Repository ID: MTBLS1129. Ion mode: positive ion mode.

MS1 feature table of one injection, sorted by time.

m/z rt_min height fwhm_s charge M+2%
371.766 6.96 4.6e3 69 - -
478.326 6.97 5.1e3 3 - -
309.204 6.97 8.6e3 3 1 -
312.362 6.97 6.8e3 3 1 -
353.266 6.97 2.9e3 3 - -
261.130 6.98 4.5e3 18 - -
272.936 6.98 3.7e3 2 - -
398.760 6.98 2.2e3 8 - -
413.272 6.98 4.9e3 29 - -
297.239 6.98 3.9e3 5 - -
603.533 6.98 3.5e3 28 - -
169.044 6.98 2.1e3 10 - -
400.379 6.99 3.9e3 2 1 -
472.364 6.99 2.6e3 9 - -
628.382 7.00 9.2e3 4 1 -
627.534 7.00 5.5e3 33 - -
180.109 7.00 2.2e3 3 - -
404.196 7.00 2.1e3 2 - -
387.206 7.00 1.7e4 2 1 -
399.306 7.00 4.9e3 3 - -
441.185 7.00 4.8e3 3 - -
171.104 7.00 4.5e3 3 - -
191.616 7.00 4.5e3 3 2 -
338.346 7.01 9.9e3 2 - -
280.101 7.01 8.7e3 2 - -
101.951 7.01 7.4e3 2 - -
151.035 7.01 5.2e3 17 - -
403.231 7.02 2.4e3 3 - -
325.235 7.02 2.0e3 3 - -
780.551 7.02 1.5e4 3 1 -
411.762 7.02 6.5e3 2 2 -
550.386 7.02 5.0e3 2 1 -
448.291 7.02 4.3e3 3 - -
867.541 7.02 4.0e3 3 1 -
804.548 7.02 4.0e3 3 - -
572.368 7.02 3.5e3 2 - -
577.246 7.02 2.8e3 4 - -
754.536 7.02 2.6e3 4 - -
622.197 7.02 2.6e3 3 - -
589.181 7.02 2.5e3 4 - -
311.602 7.02 2.4e3 3 - -
824.550 7.02 2.4e3 2 - -
611.922 7.02 2.2e3 4 2 -
798.537 7.02 2.2e3 5 - -
822.519 7.02 2.2e3 2 - -
834.601 7.02 2.0e3 4 - -
269.643 7.03 1.7e4 4 2 -
518.254 7.03 1.1e4 4 - -
588.257 7.03 7.4e3 3 - -
806.566 7.03 6.2e3 4 - -
437.300 7.03 5.9e3 3 1 -
302.616 7.03 5.6e3 4 - -
583.265 7.03 5.3e3 3 1 -
605.248 7.03 3.6e3 3 - -
493.811 7.03 3.3e3 2 - -
229.139 7.03 2.6e3 3 - -
310.309 7.03 1.6e4 3 - -
963.638 7.03 8.5e3 2 1 11
504.536 7.03 7.6e3 2 - -
500.244 7.03 6.6e3 4 - -
290.140 7.03 5.7e3 4 - -
529.253 7.03 4.6e3 2 - -
421.271 7.03 4.4e3 3 1 -
985.606 7.03 4.3e3 2 1 -
512.281 7.03 4.0e3 3 2 -
279.612 7.03 3.8e3 4 - -
271.980 7.03 3.7e3 4 - -
579.269 7.03 3.4e3 4 - -
893.559 7.03 3.0e3 3 1 -
258.130 7.03 3.0e3 9 - -
530.255 7.03 3.0e3 2 - -
483.945 7.03 2.7e3 1 - -
252.649 7.03 2.6e3 3 - -
475.279 7.03 2.4e3 6 - -
443.251 7.03 2.4e3 4 - -
529.762 7.03 2.3e3 2 - -
760.929 7.03 2.3e3 2 2 -
262.637 7.03 2.0e3 3 - -
459.217 7.03 2.0e3 3 - -
273.163 7.04 7.5e3 3 - -
292.138 7.04 2.3e3 2 - -
288.617 7.04 2.1e3 4 - -
311.257 7.04 6.0e3 1 - -
329.268 7.04 3.2e3 3 - -
424.768 7.04 3.2e3 2 - -
177.957 7.04 3.1e3 4 - -
432.786 7.04 2.5e3 2 2 -
519.260 7.04 2.3e3 4 - -
237.219 7.05 3.0e3 3 - -
274.171 7.05 2.2e3 2 - -
533.808 7.05 2.1e3 3 2 -
491.794 7.05 2.0e3 3 2 -
646.279 7.05 9.8e3 3 1 30
514.333 7.05 8.4e3 3 2 -
541.293 7.05 7.5e3 3 2 -
531.308 7.05 5.8e3 3 2 -
445.793 7.05 3.8e3 3 2 -
500.801 7.05 2.7e3 3 - -
604.308 7.05 2.6e3 3 - -
200.973 7.05 2.0e3 10 - -
